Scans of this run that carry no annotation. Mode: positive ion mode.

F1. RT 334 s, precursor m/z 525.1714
141.067:14 179.110:14 247.169:22 265.144:15 281.183:13 293.228:13 325.268:17 333.098:13 343.260:13 393.288:15 453.233:13 505.365:17 523.325:20 525.171:100

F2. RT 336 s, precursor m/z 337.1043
101.060:63 110.067:58 123.046:58 163.148:56 187.056:53 243.066:58 244.101:46 245.063:46 245.225:44 301.217:53 317.215:49 335.211:89 335.241:58 337.107:100

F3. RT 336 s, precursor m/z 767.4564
81.073:16 135.087:15 183.101:23 189.102:16 227.124:21 291.196:23 335.223:14 437.215:15 512.339:14 579.358:23 749.435:15 765.392:16 765.435:21 767.454:100

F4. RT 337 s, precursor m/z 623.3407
226.124:15 227.128:26 233.277:13 300.143:14 303.197:15 337.106:13 369.264:13 384.195:13 415.240:15 435.238:20 435.314:13 596.786:14 620.339:17 623.340:100

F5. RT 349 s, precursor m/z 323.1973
99.044:35 109.006:26 109.102:28 136.999:100 138.004:27 155.012:53 165.091:27 185.054:30 207.180:35 249.116:27 303.231:25 307.271:24 321.250:27 323.201:37

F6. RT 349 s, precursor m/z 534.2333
121.099:26 149.058:41 189.110:32 193.092:29 213.122:26 217.144:28 227.176:26 247.093:29 251.160:32 307.116:100 347.220:49 514.273:28 531.380:41 532.366:29

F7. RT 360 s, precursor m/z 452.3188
109.066:89 137.093:78 155.074:86 159.105:95 163.114:76 164.156:100 165.030:78 205.125:81 211.167:95 215.153:89 221.133:89 251.119:84 268.166:84 341.186:89

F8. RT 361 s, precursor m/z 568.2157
105.032:42 149.060:100 149.089:19 193.086:49 195.091:20 227.179:25 262.070:20 341.101:63 342.104:21 535.319:22 565.305:20 565.338:19 566.296:23 566.379:19

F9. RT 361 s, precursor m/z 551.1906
95.056:33 149.059:100 153.119:28 163.074:28 185.078:38 193.085:81 294.080:33 341.101:39 359.119:30 489.782:30 492.267:29 537.448:28 548.331:28 549.316:33

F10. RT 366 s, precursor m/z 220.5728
105.034:100 106.043:22 160.970:22 160.992:20 163.079:20 164.010:28 182.968:15 186.993:25 197.011:41 200.987:23 201.182:17 209.064:42 215.021:31 219.031:22

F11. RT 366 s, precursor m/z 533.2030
93.074:10 105.035:13 163.077:29 164.085:11 179.006:11 362.125:100 364.135:10 381.095:18 400.121:12 503.136:11 504.150:11 507.134:9 521.140:10 531.346:13

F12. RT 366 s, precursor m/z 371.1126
105.033:73 122.973:19 163.073:100 189.016:21 212.967:20 226.003:18 237.010:17 273.096:19 276.122:20 279.125:18 293.032:35 312.029:19 317.048:16 369.118:18

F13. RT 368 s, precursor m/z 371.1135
95.052:23 101.096:24 105.033:85 106.036:38 149.981:27 158.977:24 163.076:100 164.080:56 245.169:34 295.195:22 297.042:23 309.093:28 350.213:28 369.151:30

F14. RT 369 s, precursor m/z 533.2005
105.034:32 133.087:22 163.074:29 197.035:26 246.143:22 329.679:23 362.124:100 371.237:24 401.123:24 496.230:27 503.135:39 504.148:24 531.365:37 531.402:23

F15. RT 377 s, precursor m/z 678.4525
101.072:32 121.063:44 133.087:100 177.114:70 211.135:36 247.205:42 291.228:37 375.197:36 407.206:41 435.274:32 469.335:42 672.435:37 675.410:32 678.444:47

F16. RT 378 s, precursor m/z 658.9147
105.071:79 119.049:64 159.108:67 177.108:77 243.119:82 291.231:98 419.239:100 423.199:64 451.231:100 545.320:64 639.926:67 649.285:67 656.947:67 657.383:84

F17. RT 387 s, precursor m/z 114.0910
113.062:21 114.058:29 114.090:100

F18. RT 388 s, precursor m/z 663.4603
89.047:6 125.089:5 135.081:5 171.112:5 177.090:6 184.073:100 185.111:7 231.140:5 290.179:5 327.192:6 354.725:5 365.255:5 661.396:8 663.463:24

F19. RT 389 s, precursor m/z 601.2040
109.094:11 153.092:11 163.058:12 175.111:11 219.119:13 233.080:22 241.169:12 246.114:12 384.206:12 433.326:11 491.190:12 507.280:12 599.405:12 601.206:100

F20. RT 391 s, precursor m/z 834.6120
133.086:61 141.166:20 169.014:26 177.112:39 210.121:20 312.206:21 317.209:23 365.116:19 394.114:22 422.267:21 526.284:19 777.558:21 815.508:28 834.609:100

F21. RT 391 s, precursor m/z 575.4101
89.063:7 97.068:7 121.064:8 123.017:7 123.121:8 133.087:9 149.073:7 192.151:8 237.224:7 255.128:7 320.063:7 470.039:7 573.402:25 575.411:100

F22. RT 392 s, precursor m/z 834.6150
89.059:16 111.119:11 133.087:27 177.112:19 195.116:12 221.138:11 250.089:12 263.161:11 466.303:11 493.174:11 534.337:11 803.019:18 815.445:11 834.618:100

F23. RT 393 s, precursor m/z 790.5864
89.057:15 133.087:30 135.095:17 175.090:17 177.114:15 183.227:16 245.069:13 383.223:15 435.335:18 619.737:14 647.259:17 773.558:21 774.550:16 790.590:100

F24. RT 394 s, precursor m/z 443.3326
93.069:7 117.089:7 125.100:8 134.090:6 183.179:6 193.072:7 210.124:7 222.144:7 242.123:8 256.124:8 371.295:7 425.329:8 441.317:21 443.335:100

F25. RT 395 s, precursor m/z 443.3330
89.053:7 161.119:8 178.112:8 211.121:7 221.136:8 231.122:8 232.125:7 239.156:9 321.282:8 421.260:8 427.294:9 441.318:13 441.359:9 443.335:100

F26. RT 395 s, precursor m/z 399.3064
143.013:7 152.103:7 221.139:7 263.171:7 276.153:6 287.070:9 367.241:7 379.342:6 381.299:6 381.373:7 393.213:7 393.240:7 393.738:9 399.309:100

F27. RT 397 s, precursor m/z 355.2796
117.070:12 124.998:9 127.146:13 193.126:10 208.105:8 281.256:9 351.294:6 353.275:10 355.282:100

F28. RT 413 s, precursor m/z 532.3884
155.087:5 178.120:4 195.119:4 227.182:4 342.946:4 393.106:4 399.282:4 451.326:4 485.394:4 507.423:5 511.310:4 529.360:4 530.392:4 532.389:100

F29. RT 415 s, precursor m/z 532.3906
123.079:21 143.108:19 181.122:19 191.180:19 230.073:27 292.079:20 353.747:20 413.193:18 419.039:20 433.085:20 452.326:23 483.251:18 530.339:34 532.384:100

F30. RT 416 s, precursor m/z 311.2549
93.068:22 117.093:11 172.022:19 212.096:6 212.149:7 221.769:17 227.032:16 238.101:15 265.138:16 275.273:9 285.039:7 309.351:5 311.254:100

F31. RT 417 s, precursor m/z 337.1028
83.086:22 98.093:21 149.133:26 151.075:23 283.162:15 285.176:13 291.197:21 297.055:10 318.304:29 319.278:10 321.174:17 335.186:17 337.106:100

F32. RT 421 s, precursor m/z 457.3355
135.043:81 136.039:84 139.049:76 141.090:78 179.147:76 235.136:68 253.187:86 267.029:73 307.002:78 323.263:76 416.035:92 437.338:92 439.317:100 455.335:92

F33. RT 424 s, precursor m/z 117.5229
91.054:56 101.062:100

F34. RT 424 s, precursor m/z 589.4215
109.099:17 133.072:16 203.093:19 229.158:21 232.137:19 267.181:23 313.272:17 321.156:19 361.209:19 415.316:18 425.187:17 429.370:18 545.310:17 589.425:100

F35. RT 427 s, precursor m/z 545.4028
191.106:25 199.100:25 201.165:28 209.005:26 218.108:24 228.996:28 249.120:26 323.174:31 393.288:28 428.287:25 483.347:25 528.992:26 543.334:32 545.401:100

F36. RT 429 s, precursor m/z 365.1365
133.084:25 151.095:45 175.008:15 176.960:12 181.056:23 233.073:23 238.984:18 239.230:22 273.255:14 344.815:24 345.225:19 347.323:17 347.872:18 365.139:100

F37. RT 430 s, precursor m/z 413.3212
93.070:14 96.055:11 109.064:17 149.063:15 157.134:30 161.091:15 209.152:12 239.018:12 255.213:20 303.269:13 357.280:16 395.368:12 411.298:27 413.323:100

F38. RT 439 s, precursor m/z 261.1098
95.087:38 109.098:20 133.102:22 231.086:16 243.236:23 251.918:15 261.111:100

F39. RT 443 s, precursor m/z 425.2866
97.064:4 111.116:3 127.115:5 159.098:5 176.079:5 191.172:5 319.240:3 326.321:5 349.066:4 402.220:4 404.176:4 422.729:4 423.267:3 425.287:100

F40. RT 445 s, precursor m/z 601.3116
179.070:20 233.073:13 315.097:18 316.102:15 421.362:11 471.176:15 499.252:24 500.251:10 502.278:10 527.246:14 545.250:13 581.185:10 598.899:13 601.313:100

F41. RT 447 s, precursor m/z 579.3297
164.989:25 180.989:72 182.000:28 211.088:28 221.112:24 234.997:73 262.994:100 264.001:24 290.223:24 449.189:28 505.256:30 523.264:28 573.332:24 579.329:78

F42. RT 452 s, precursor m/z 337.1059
129.078:16 158.975:15 213.122:17 275.194:13 279.149:17 300.812:15 305.100:13 335.216:12 337.108:100

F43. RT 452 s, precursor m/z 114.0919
113.060:25 114.091:100 114.113:24

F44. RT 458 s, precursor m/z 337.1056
167.856:16 181.144:18 242.736:4 257.040:15 279.026:11 288.848:14 298.306:15 335.227:11 335.333:16 337.109:100

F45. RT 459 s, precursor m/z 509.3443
101.068:12 187.149:12 211.130:17 222.034:15 273.215:17 325.261:12 365.218:20 365.252:14 390.324:13 405.237:12 493.360:14 502.853:14 503.000:13 509.346:100

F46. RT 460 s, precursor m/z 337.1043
109.064:11 151.082:9 157.989:7 208.909:11 240.133:9 298.918:8 317.222:11 319.282:16 335.240:12 337.106:100

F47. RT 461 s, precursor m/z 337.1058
101.056:20 117.091:16 145.101:21 165.101:10 241.220:12 251.229:14 254.859:13 289.233:10 298.092:18 313.871:17 314.027:7 337.107:100

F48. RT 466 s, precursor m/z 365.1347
125.100:5 189.058:20 240.986:22 286.059:20 349.199:14 363.176:13 365.134:100

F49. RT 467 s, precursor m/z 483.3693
83.094:13 97.103:14 99.078:14 99.110:13 113.132:13 123.123:17 125.093:26 141.128:18 189.117:15 209.120:15 247.150:13 321.154:14 476.529:14 483.369:100

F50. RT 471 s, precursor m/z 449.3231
109.108:19 231.195:10 243.127:17 303.970:12 319.258:19 337.103:14 365.689:11 367.245:10 377.234:19 411.349:12 431.349:12 447.134:11 447.285:10 449.323:100

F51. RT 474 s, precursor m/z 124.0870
123.092:19 124.086:100

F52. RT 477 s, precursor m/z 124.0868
95.046:12 124.087:100

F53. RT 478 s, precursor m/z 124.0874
78.198:13 124.087:100

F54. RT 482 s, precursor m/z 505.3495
83.014:10 101.070:21 179.073:11 193.121:18 209.106:11 251.119:15 261.110:14 403.183:30 449.251:15 471.343:12 502.388:18 503.246:15 503.349:17 505.351:100

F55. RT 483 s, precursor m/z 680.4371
166.101:34 180.919:34 205.119:32 211.094:41 233.175:62 251.119:34 267.114:42 291.213:43 347.215:32 389.187:32 477.358:33 491.344:38 678.479:38 680.437:100

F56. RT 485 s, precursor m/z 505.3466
121.103:24 217.147:17 245.015:17 255.156:11 255.178:16 284.307:13 284.824:13 425.316:16 439.202:11 467.352:18 481.331:16 503.281:11 503.344:37 505.349:100

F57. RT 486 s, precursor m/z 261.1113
213.882:68 216.145:86 219.900:93 227.164:64 237.896:82 243.171:100 256.918:96 258.200:25 259.129:93

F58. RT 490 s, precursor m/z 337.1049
95.085:9 126.026:15 199.008:12 319.298:8 321.311:8 335.235:12 337.104:100

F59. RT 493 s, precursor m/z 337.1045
111.083:11 302.816:10 317.003:6 319.123:6 321.783:3 337.108:100

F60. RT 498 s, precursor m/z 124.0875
104.067:11 124.087:100

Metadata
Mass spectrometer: maXis
Study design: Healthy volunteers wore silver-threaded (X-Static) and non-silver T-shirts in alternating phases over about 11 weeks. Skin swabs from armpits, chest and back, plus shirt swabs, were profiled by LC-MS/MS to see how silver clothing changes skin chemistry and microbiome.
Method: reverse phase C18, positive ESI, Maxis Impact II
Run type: blank
Dataset: Lululemon clothes study
